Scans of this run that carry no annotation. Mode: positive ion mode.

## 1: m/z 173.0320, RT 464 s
69.031 7
91.056 15
115.050 12
117.067 13
129.067 8
130.079 12
131.047 7
134.070 11
143.090 8
145.062 22
145.070 14
145.102 100
146.101 9
153.071 8
157.067 15
157.076 5
158.076 52
158.084 18

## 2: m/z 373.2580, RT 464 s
81.069 17
157.102 17
173.124 15
183.113 13
195.121 25
197.131 18
209.133 13
221.230 14
249.159 14
249.168 40
250.171 20
251.178 100
252.186 20
253.196 16
265.194 14
283.241 16
293.225 62
307.244 17

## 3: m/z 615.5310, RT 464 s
83.082 28
91.057 30
155.103 100
169.067 34
171.121 40
217.046 27
261.215 46
265.270 61
277.221 32
335.245 47
337.260 55
391.309 47
433.311 32
434.456 67
450.348 42
492.239 48
558.400 32
569.513 40

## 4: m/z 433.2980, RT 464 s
173.094 21
213.126 14
225.099 11
229.152 10
241.160 17
249.167 24
267.169 34
289.212 15
308.177 11
309.188 40
363.231 14
373.291 16
391.300 100
392.305 52
393.311 25
403.262 56
404.268 17
418.293 10

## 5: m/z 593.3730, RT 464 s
93.067 6
263.173 7
276.193 7
391.299 7
409.304 11
413.279 83
414.283 23
414.297 24
468.162 7
473.303 100
474.307 45
495.251 11
495.274 15
512.347 7
533.329 32
534.336 10
551.332 8
552.328 7

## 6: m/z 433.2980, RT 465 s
193.099 19
211.110 10
217.152 11
249.158 7
265.158 14
266.156 15
266.168 9
267.172 38
309.184 10
359.276 9
374.292 12
391.300 100
392.306 25
392.480 8
394.705 9
395.291 9
395.343 8
403.267 16

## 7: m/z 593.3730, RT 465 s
183.122 10
249.169 9
391.304 6
409.307 36
413.283 48
414.280 6
414.297 9
415.277 5
439.191 7
473.299 100
474.305 32
475.307 10
495.264 29
496.262 8
533.325 8
534.332 11
575.440 8
593.374 6

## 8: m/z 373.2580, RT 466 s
83.091 27
93.069 18
109.098 28
155.086 20
157.097 25
183.112 36
199.148 21
209.131 60
221.130 18
227.175 18
237.168 39
249.160 41
251.176 85
252.192 16
253.196 41
275.173 26
293.226 100
335.271 18

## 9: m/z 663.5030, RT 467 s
383.141 2
439.203 15
440.205 5
495.267 100
496.268 27
497.271 5
551.327 85
552.332 35
553.332 6
607.391 42
608.392 19
609.401 4

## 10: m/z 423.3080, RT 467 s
69.070 23
107.080 25
155.081 10
185.103 24
191.185 17
241.114 19
249.164 33
265.155 13
297.189 17
298.184 11
321.230 12
363.299 11
381.276 34
391.302 100
392.312 17
405.318 16
409.316 12
411.185 19

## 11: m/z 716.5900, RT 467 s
95.085 4
223.057 7
239.089 5
239.230 4
325.058 6
341.107 5
381.275 9
437.300 6
532.361 4
574.586 5
575.498 100
575.900 4
576.502 45
576.528 20
577.513 36
578.518 11
676.396 5
716.597 4

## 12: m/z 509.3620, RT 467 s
147.121 3
333.109 3
361.244 14
380.361 5
381.120 3
393.080 4
437.316 3
462.276 4
464.386 3
464.406 6
467.312 4
468.339 3
469.336 8
469.566 3
470.307 8
476.321 4
483.366 6
509.355 100

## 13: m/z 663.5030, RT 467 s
439.205 15
440.207 4
495.267 100
496.270 32
497.274 4
551.330 84
552.334 36
553.336 7
607.391 46
608.395 19
609.400 2

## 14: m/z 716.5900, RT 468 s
239.094 5
293.211 4
339.093 4
340.102 11
341.092 4
375.301 4
392.307 3
409.435 3
427.305 6
575.507 100
575.588 4
576.509 32
577.499 4
577.520 9
578.515 9
659.464 9
659.516 8
700.573 3

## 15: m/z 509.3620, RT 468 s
97.067 27
272.158 38
322.193 30
339.229 57
364.280 28
386.192 21
387.192 36
419.295 29
447.135 57
451.334 27
462.291 56
465.322 86
467.314 24
467.670 66
468.353 40
478.322 23
493.329 80
509.367 100

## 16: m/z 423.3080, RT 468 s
144.094 40
173.098 43
181.107 42
195.110 29
204.101 39
214.130 31
215.183 30
239.169 52
267.179 45
297.184 50
298.189 56
327.075 32
363.300 38
381.268 35
391.306 73
395.332 51
409.309 100
409.349 30

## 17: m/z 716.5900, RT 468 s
100.108 4
186.134 6
193.054 6
264.246 6
266.086 5
306.276 5
339.086 10
340.098 27
340.123 5
341.108 8
377.325 5
575.503 100
575.728 5
576.502 42
577.508 21
577.529 13
608.402 15
637.336 6

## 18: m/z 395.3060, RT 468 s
96.041 56
137.103 47
175.111 58
187.113 47
199.145 44
211.151 37
213.166 41
223.143 43
233.239 42
251.182 64
253.192 76
255.181 45
267.204 38
269.196 53
293.229 100
295.197 41
310.221 63
377.332 40

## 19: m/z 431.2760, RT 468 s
137.058 39
145.104 37
155.063 41
196.176 53
207.116 51
241.148 49
287.238 84
303.048 51
316.164 47
318.280 84
351.197 90
381.159 41
391.303 100
392.091 45
393.311 51
403.122 49
415.030 43
415.274 82

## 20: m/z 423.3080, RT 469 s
109.099 33
197.131 29
198.133 24
199.105 38
199.146 26
201.125 48
201.157 23
215.171 23
225.132 27
245.148 22
265.157 29
269.985 29
357.281 27
363.306 45
384.314 26
390.286 23
391.301 100
395.320 24

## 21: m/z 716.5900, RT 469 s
69.072 6
131.085 11
135.117 7
243.176 3
279.096 4
337.141 3
340.106 4
491.353 3
569.247 8
575.503 100
576.491 18
576.519 42
577.522 21
578.509 4
631.414 4
659.533 8
680.619 22
698.573 5

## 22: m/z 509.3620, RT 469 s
89.062 20
128.106 19
164.139 29
280.175 13
301.029 13
337.219 100
357.139 37
363.302 19
367.229 25
386.182 14
399.240 24
428.324 19
438.196 24
452.321 14
466.332 21
467.308 62
467.338 19
469.332 21

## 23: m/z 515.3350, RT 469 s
208.098 4
284.296 2
291.069 2
291.083 3
347.141 30
348.146 5
403.204 100
404.207 22
405.202 3
444.270 2
451.906 4
455.329 2
459.268 54
459.471 2
460.272 20
461.269 3
515.337 5

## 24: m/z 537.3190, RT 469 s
89.058 16
300.283 21
327.083 12
375.215 16
394.400 23
429.027 16
439.201 30
440.198 21
463.337 39
467.341 14
495.276 55
495.354 33
496.288 28
496.354 17
497.304 35
498.354 16
521.437 13
537.314 100

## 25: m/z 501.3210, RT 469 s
241.154 10
263.102 8
267.147 6
299.244 11
327.227 22
328.227 13
381.278 42
382.269 6
409.276 33
410.286 6
411.299 6
423.295 7
441.282 11
441.304 33
442.302 11
463.320 100
464.325 8
469.291 21

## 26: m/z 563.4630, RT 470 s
157.095 20
323.060 14
367.093 14
368.335 9
386.231 8
398.342 46
402.332 8
416.351 100
417.345 16
431.324 8
434.352 16
439.278 10
490.272 10
523.299 14
523.323 28
523.345 10
524.306 11
545.427 9

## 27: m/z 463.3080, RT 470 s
159.115 26
195.117 96
206.113 15
241.164 18
255.173 22
257.146 24
281.155 18
311.140 38
315.224 23
352.662 37
353.174 51
354.184 40
376.318 14
409.317 19
417.284 16
425.339 31
426.330 100
426.356 36

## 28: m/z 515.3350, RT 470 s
262.251 5
291.070 6
347.133 22
347.148 23
347.399 4
348.140 19
383.303 4
403.202 100
404.178 4
404.207 41
405.199 8
443.271 5
459.260 52
459.291 8
460.269 16
461.282 8
477.334 5
515.329 24

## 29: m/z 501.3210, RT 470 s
236.155 10
327.228 100
327.247 19
327.366 13
339.159 15
354.243 15
381.279 43
382.281 12
409.271 53
441.300 15
441.344 10
461.312 17
463.307 63
463.328 90
464.314 33
469.306 27
471.306 11
486.273 17

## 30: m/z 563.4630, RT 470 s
96.074 18
160.113 16
253.078 15
309.074 19
367.080 15
368.083 42
387.356 17
395.076 18
398.340 33
416.352 100
417.358 33
521.309 29
523.298 51
523.325 48
523.352 26
524.305 20
525.283 14
525.351 16

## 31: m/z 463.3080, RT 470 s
149.132 52
180.100 30
221.149 26
245.139 39
301.134 29
342.260 31
344.661 47
352.680 73
353.683 48
354.674 58
369.398 33
377.282 25
393.278 38
405.281 25
415.320 35
423.105 67
423.303 33
426.343 100

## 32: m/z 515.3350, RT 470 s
141.101 10
287.188 18
291.084 17
347.137 42
363.171 9
403.197 87
403.212 100
404.206 12
404.222 27
443.281 16
459.263 93
460.266 15
461.265 10
474.307 12
477.331 19
478.342 14
500.326 10
515.328 18

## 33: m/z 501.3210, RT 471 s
126.137 10
135.112 10
165.079 13
236.152 17
272.237 10
285.185 22
409.280 16
409.312 15
411.283 13
441.278 26
441.342 28
460.288 13
463.317 100
464.226 13
469.298 15
469.330 10
470.314 13
482.384 17

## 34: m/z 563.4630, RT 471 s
290.237 18
323.048 27
324.056 22
367.078 64
368.081 40
395.088 16
398.355 40
398.371 35
404.406 20
416.344 15
417.361 15
435.076 15
480.305 19
518.395 22
521.321 24
523.338 100
524.340 46
548.511 14

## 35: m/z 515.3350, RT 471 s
261.197 19
299.171 20
331.154 19
347.134 23
347.156 52
348.147 13
387.215 41
392.197 29
403.206 100
404.210 52
443.279 34
453.312 12
459.269 17
460.282 17
461.292 14
477.322 15
481.391 26
487.366 18

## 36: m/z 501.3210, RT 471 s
207.114 11
253.166 27
261.145 11
353.203 15
368.283 15
381.280 12
411.290 12
420.281 29
423.358 14
442.312 12
442.330 10
442.350 11
459.247 13
463.315 100
469.279 12
469.342 28
470.326 16
501.328 36

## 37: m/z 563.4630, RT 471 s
239.072 10
292.256 6
321.060 10
338.264 11
340.203 7
349.054 10
366.064 13
367.079 100
368.330 10
395.078 21
416.270 13
446.351 16
453.074 10
498.092 9
521.318 15
523.332 33
524.343 20
525.355 9

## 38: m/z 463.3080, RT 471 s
163.039 6
188.146 6
228.135 8
245.153 8
281.157 11
309.160 8
334.287 9
353.180 7
370.308 8
373.282 6
423.111 14
423.308 6
423.333 23
424.094 14
424.320 12
425.306 11
426.329 100
463.315 10

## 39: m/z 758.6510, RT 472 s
86.097 8
125.002 2
184.074 100
185.066 2
185.079 3

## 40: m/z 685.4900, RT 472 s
232.105 7
287.200 6
293.227 6
306.276 5
307.254 10
310.092 100
337.268 6
374.282 7
377.316 27
378.320 17
407.238 8
465.289 6
495.289 5
518.359 6
555.344 7
608.393 6
646.366 12
669.579 5

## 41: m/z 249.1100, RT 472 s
129.063 6
130.070 8
155.080 19
167.086 9
185.133 7
195.104 8
195.119 17
207.039 6
207.114 100
209.130 26
221.127 29
221.140 10
222.088 9
233.136 9
234.138 59
235.236 9
237.163 8
246.269 11

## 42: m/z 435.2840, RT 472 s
105.077 49
163.158 29
170.105 31
202.123 32
211.133 30
217.158 37
239.067 51
247.137 42
254.152 52
259.060 31
263.134 42
269.190 83
279.138 32
324.113 31
367.084 58
374.222 40
395.338 44
410.322 100

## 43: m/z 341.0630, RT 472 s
219.216 8
263.106 15
269.069 23
275.048 16
279.253 6
280.260 7
297.076 76
298.083 100
299.064 7
299.076 14
299.098 14
301.072 12
302.089 10
312.111 9
313.123 7
323.094 10
325.071 7
326.205 21

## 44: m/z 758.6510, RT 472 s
86.097 8
125.000 8
184.073 100
185.079 4
498.380 4

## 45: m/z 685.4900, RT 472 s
194.152 8
199.146 6
203.149 8
251.175 7
252.179 7
283.083 6
293.065 6
310.064 14
310.091 100
311.089 24
377.321 24
402.220 6
445.303 6
487.266 25
499.211 8
511.377 8
599.499 6
668.576 16

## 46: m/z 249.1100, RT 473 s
142.077 23
166.090 14
181.103 60
194.094 64
195.120 100
205.101 21
207.113 39
207.125 48
218.103 19
219.107 17
219.210 19
220.124 32
221.130 26
222.140 27
223.154 70
234.114 15
234.127 20
234.147 16

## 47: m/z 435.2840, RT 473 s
186.087 75
224.131 43
237.159 26
239.817 28
254.166 77
263.167 100
281.176 26
310.152 30
313.176 28
349.211 28
368.086 36
375.297 34
381.248 29
393.326 38
395.288 33
395.320 36
419.284 30
421.304 38

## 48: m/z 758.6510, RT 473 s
86.097 5
124.999 9
184.073 100
185.079 4
496.356 2

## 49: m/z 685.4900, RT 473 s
197.061 34
215.169 40
282.284 35
307.245 24
307.327 25
309.077 24
310.089 100
311.110 61
312.096 23
455.290 48
480.196 27
496.349 24
504.197 22
653.355 34
668.581 32
668.636 28
669.461 26
669.560 32

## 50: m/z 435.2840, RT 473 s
107.084 24
171.087 16
209.144 15
227.149 25
237.156 26
249.162 25
261.157 17
276.208 22
282.191 15
296.206 100
313.283 16
337.185 29
345.276 20
379.307 22
390.262 16
393.289 21
405.298 44
421.308 20

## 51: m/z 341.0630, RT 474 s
138.977 8
177.860 10
231.184 33
257.083 13
262.186 9
269.079 11
297.071 34
298.068 13
298.083 13
301.074 100
302.067 27
302.084 12
303.086 23
312.093 16
314.123 8
322.209 8
324.115 12
325.068 11

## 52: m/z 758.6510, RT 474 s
86.096 6
124.999 5
184.073 100
185.077 6

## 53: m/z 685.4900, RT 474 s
169.106 35
183.124 36
293.109 30
293.236 40
307.238 55
310.090 100
311.086 45
323.202 40
377.324 48
408.327 47
445.253 33
484.330 61
493.317 29
599.515 85
645.597 29
655.414 27
655.453 42
668.600 38

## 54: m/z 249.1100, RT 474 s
93.072 32
129.069 66
148.090 32
155.087 32
181.095 87
194.113 26
195.123 95
196.110 29
205.094 26
206.090 39
207.113 100
218.105 72
219.106 62
221.123 79
225.167 28
233.124 36
234.154 37
235.141 46

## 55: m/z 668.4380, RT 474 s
125.968 9
166.060 11
183.112 7
213.162 13
250.069 14
251.078 8
251.180 31
253.192 8
283.243 10
292.069 38
292.082 62
292.301 8
294.093 44
377.311 100
377.327 79
378.318 42
378.337 14
626.370 14

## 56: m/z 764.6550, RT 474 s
102.129 100
202.095 13
231.216 8
327.152 8
342.097 10
369.159 7
376.307 7
409.427 8
431.317 30
458.242 6
459.251 13
484.193 18
543.431 8
607.417 11
648.855 12
677.243 7
685.438 11
690.488 10

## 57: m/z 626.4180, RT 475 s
93.072 4
185.139 5
227.179 4
245.302 5
250.068 100
251.068 5
252.180 4
293.230 11
347.229 8
377.318 71
378.325 11
379.319 4
428.186 3
526.413 4
553.340 7
585.423 4
586.265 4
610.454 9

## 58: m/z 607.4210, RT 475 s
135.114 6
234.073 6
355.060 9
377.317 7
439.205 22
440.209 4
476.322 5
495.267 100
495.300 14
496.260 34
496.282 10
496.525 4
551.329 35
552.336 13
553.327 7
574.410 3
591.577 4
592.410 4

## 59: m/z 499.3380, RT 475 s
70.063 7
236.149 43
237.148 8
242.244 7
349.294 4
371.274 4
411.090 5
425.313 4
441.322 6
458.352 4
461.290 7
480.355 9
480.384 21
481.327 17
481.375 24
482.344 4
482.374 9
499.341 100

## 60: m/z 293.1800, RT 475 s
107.083 79
169.098 43
173.135 29
180.103 100
197.138 38
199.145 28
199.158 27
227.185 81
235.148 41
237.160 90
238.170 56
251.035 36
251.175 37
251.186 28
252.251 45
266.198 65
277.193 75
280.126 27

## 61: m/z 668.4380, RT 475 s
233.059 16
245.230 6
250.059 12
250.074 49
251.078 4
252.176 10
252.192 17
253.185 5
292.080 61
293.084 8
293.236 7
294.090 22
294.233 6
346.157 6
377.316 100
377.345 10
378.320 27
627.384 14

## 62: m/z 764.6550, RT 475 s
102.119 33
102.129 100
203.070 8
237.151 6
294.293 5
306.283 5
358.300 5
367.152 6
374.304 6
382.114 5
462.344 8
467.271 6
494.326 6
638.396 5
685.417 15
725.721 6
748.565 6
764.661 18

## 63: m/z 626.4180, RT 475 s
156.090 3
183.117 4
184.123 3
213.168 11
250.067 100
250.209 4
250.243 5
251.073 12
251.177 15
252.066 6
252.082 6
252.187 5
253.190 11
293.227 17
377.321 70
378.324 18
379.330 11
577.392 4

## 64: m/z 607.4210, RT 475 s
95.082 6
234.081 3
307.241 3
313.267 3
372.211 3
373.138 4
377.320 3
377.334 5
439.201 24
440.205 4
495.266 100
496.244 4
496.277 36
551.322 31
552.321 5
552.340 8
565.376 3
591.528 5

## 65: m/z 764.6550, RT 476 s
102.128 100
110.101 7
191.178 12
305.246 25
389.289 8
390.131 11
506.279 12
576.512 9
602.533 8
613.435 8
624.505 16
625.320 8
668.443 10
697.367 15
703.512 9
721.498 10
746.697 10
748.461 8

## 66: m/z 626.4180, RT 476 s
149.134 4
157.100 4
250.068 100
251.063 7
251.178 8
252.190 4
253.196 14
293.227 15
294.228 5
295.236 4
307.240 4
335.286 6
377.320 81
378.320 25
379.321 4
568.271 3
569.413 3
626.413 4

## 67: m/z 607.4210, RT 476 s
227.184 9
313.278 5
339.254 4
377.322 13
427.195 7
439.198 5
439.210 10
440.221 8
495.269 100
496.269 37
497.265 8
551.289 10
551.331 39
552.323 13
553.316 9
564.273 5
574.512 10
589.478 5

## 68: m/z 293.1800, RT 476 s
135.045 35
142.080 35
159.122 80
183.121 47
198.140 38
199.151 35
213.163 38
213.179 33
214.159 40
226.165 35
237.163 100
250.969 58
251.181 35
252.057 42
252.178 38
255.071 40
267.063 37
279.137 33

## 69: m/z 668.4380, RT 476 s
239.037 6
250.068 66
250.085 15
251.073 14
251.183 12
252.180 7
253.193 11
292.079 12
293.232 7
294.091 20
377.317 100
377.336 34
378.329 32
626.377 46
627.387 27
627.645 9
629.355 6
666.543 7

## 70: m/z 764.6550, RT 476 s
102.127 100
175.071 11
184.070 11
213.124 12
249.161 7
311.304 8
329.113 15
345.146 8
369.090 7
378.310 7
386.084 10
392.303 11
623.510 24
625.515 8
663.471 10
702.543 12
723.464 8
745.575 8

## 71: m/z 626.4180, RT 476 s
171.112 3
183.117 7
223.149 2
250.069 100
250.103 3
251.071 9
251.177 11
252.083 4
252.187 8
253.185 6
253.196 11
254.194 3
293.227 10
376.313 6
377.318 86
378.323 17
379.335 3
626.413 3

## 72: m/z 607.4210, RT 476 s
97.107 27
307.234 16
311.297 15
338.341 15
355.079 18
377.324 50
380.071 13
439.205 44
440.208 15
484.341 14
495.259 86
495.280 92
496.270 100
515.355 42
551.305 32
552.325 22
553.326 25
563.425 18

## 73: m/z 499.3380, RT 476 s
144.099 27
236.152 81
236.182 19
240.145 29
285.193 20
297.150 48
303.210 19
399.249 19
410.274 23
424.329 28
440.348 21
459.218 66
480.366 100
481.324 18
481.361 23
481.380 18
482.379 99
483.363 21

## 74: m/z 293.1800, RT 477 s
81.073 46
153.070 34
161.105 43
175.152 56
199.143 70
207.076 36
209.141 33
213.165 46
226.170 36
228.184 49
251.046 41
251.062 34
252.052 33
264.149 34
266.199 34
276.252 100
276.277 67
277.209 41

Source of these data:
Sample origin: Lecanicillium psalliotae
Mass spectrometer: Xevo TQ MS
Sample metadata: strain: H35; medium: brown rice
Project: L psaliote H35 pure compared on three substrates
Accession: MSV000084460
